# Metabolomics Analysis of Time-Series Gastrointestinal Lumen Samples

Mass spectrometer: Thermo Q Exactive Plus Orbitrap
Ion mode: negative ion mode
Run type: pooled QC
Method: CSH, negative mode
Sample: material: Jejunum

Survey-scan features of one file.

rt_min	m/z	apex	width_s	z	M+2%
5.33	507.376	1.6e5	2	-	-
5.34	212.127	8.4e5	3	-	-
5.34	234.920	2.6e5	15	-	-
5.34	240.945	9.6e4	4	-	-
5.34	287.910	9.6e4	3	-	-
5.34	558.464	2.7e5	3	-	-
5.34	778.560	1.8e5	3	-	-
5.34	486.899	1.0e5	2	-	-
5.34	590.471	9.3e4	3	-	-
5.35	588.475	1.7e5	3	-	-
5.35	582.509	1.0e5	3	-	-
5.36	135.034	2.3e5	9	-	-
5.36	268.900	1.0e5	5	-	-
5.36	381.008	1.2e5	3	-	-
5.36	366.992	1.1e5	3	-	-
5.36	218.962	1.0e5	16	-	-
5.37	212.103	1.6e5	3	-	-
5.37	798.600	1.5e5	4	1	-
5.37	396.929	1.5e5	6	-	-
5.38	358.945	1.4e5	13	-	-
5.38	373.009	1.9e5	14	-	-
5.38	220.019	1.7e5	3	-	-
5.38	910.626	1.1e5	2	-	-
5.39	212.093	3.7e5	10	-	-
5.39	230.048	1.9e5	5	-	-
5.39	197.047	1.7e5	5	-	-
5.39	137.026	1.5e5	2	-	-
5.40	378.275	3.9e5	6	-	-
5.40	381.372	3.4e5	4	1	-
5.40	445.353	2.9e5	6	1	-
5.40	404.896	1.1e5	5	-	-
5.40	382.914	1.1e5	12	-	-
5.40	465.324	1.0e5	3	-	-
5.41	214.079	1.0e6	281	1	-
5.41	559.471	5.4e5	5	1	7
5.41	449.311	4.2e5	5	1	-
5.41	434.337	1.3e5	4	-	-
5.41	269.248	1.2e5	3	-	-
5.41	533.404	1.1e5	5	-	-
5.41	358.150	5.7e5	5	1	-
5.41	143.106	2.7e5	27	-	-
5.41	298.129	2.6e5	5	-	-
5.41	862.606	2.4e5	4	1	-
5.41	393.283	2.3e5	9	-	-
5.41	212.052	1.9e5	8	-	-
5.42	293.175	4.8e5	5	-	-
5.42	137.026	1.6e5	3	-	-
5.42	121.028	1.3e5	9	-	-
5.43	419.318	3.3e5	5	1	-
5.43	344.134	2.8e5	5	-	-
5.43	284.267	1.5e5	7	-	-
5.43	414.886	1.3e5	2	-	-
5.43	212.927	2.8e5	5	-	-
5.43	344.929	1.5e5	4	-	-
5.44	577.413	1.2e5	4	-	-
5.44	383.173	1.1e5	2	-	-
5.45	336.963	1.3e5	8	-	-
5.45	483.326	4.3e5	20	1	-
5.45	211.226	2.4e5	5	-	-
5.45	316.103	1.7e5	5	-	-
5.45	358.994	1.2e5	3	-	-
5.46	314.927	2.5e5	23	-	-
5.46	288.908	1.8e5	6	-	-
5.46	426.931	1.3e5	2	-	-
5.46	334.106	1.1e5	2	-	-
5.46	265.147	1.1e5	9	-	-
5.46	415.305	1.0e5	8	-	-
5.47	297.997	1.4e5	3	-	-
5.47	418.911	1.2e5	3	-	-
5.47	114.935	1.1e5	13	-	-
5.47	268.900	9.5e4	3	-	-
5.48	215.081	9.2e4	3	-	-
5.49	212.134	5.9e5	3	-	-
5.49	1173.757	2.0e5	3	1	-
5.49	116.971	1.7e5	14	-	-
5.49	115.919	1.2e5	10	-	-
5.50	673.503	1.9e5	2	-	-
5.51	212.021	8.3e5	2	-	-
5.52	792.574	2.4e5	5	1	-
5.52	291.007	2.0e5	16	-	-
5.53	118.349	8.0e5	4	-	-
5.53	947.805	7.3e5	3	1	35
5.53	1176.776	6.2e5	4	1	-
5.53	536.394	5.5e5	4	1	-
5.53	516.404	3.2e5	3	-	-
5.53	1211.750	2.0e5	3	-	-
5.53	431.388	1.8e5	4	-	-
5.53	127.344	1.1e5	3	-	-
5.53	118.352	4.3e5	4	-	-
5.53	212.096	3.2e5	9	-	-
5.53	118.600	2.4e5	4	-	-
5.53	118.603	1.3e5	4	-	-
5.54	135.034	2.4e5	12	-	-
5.54	284.267	1.9e5	9	-	-
5.55	1175.773	9.3e5	4	-	-
5.55	521.410	5.3e5	4	-	-
5.55	212.134	7.0e5	5	-	-
5.55	304.210	4.0e5	4	-	-
5.55	212.926	3.3e5	8	-	-
5.55	211.226	2.7e5	4	-	-
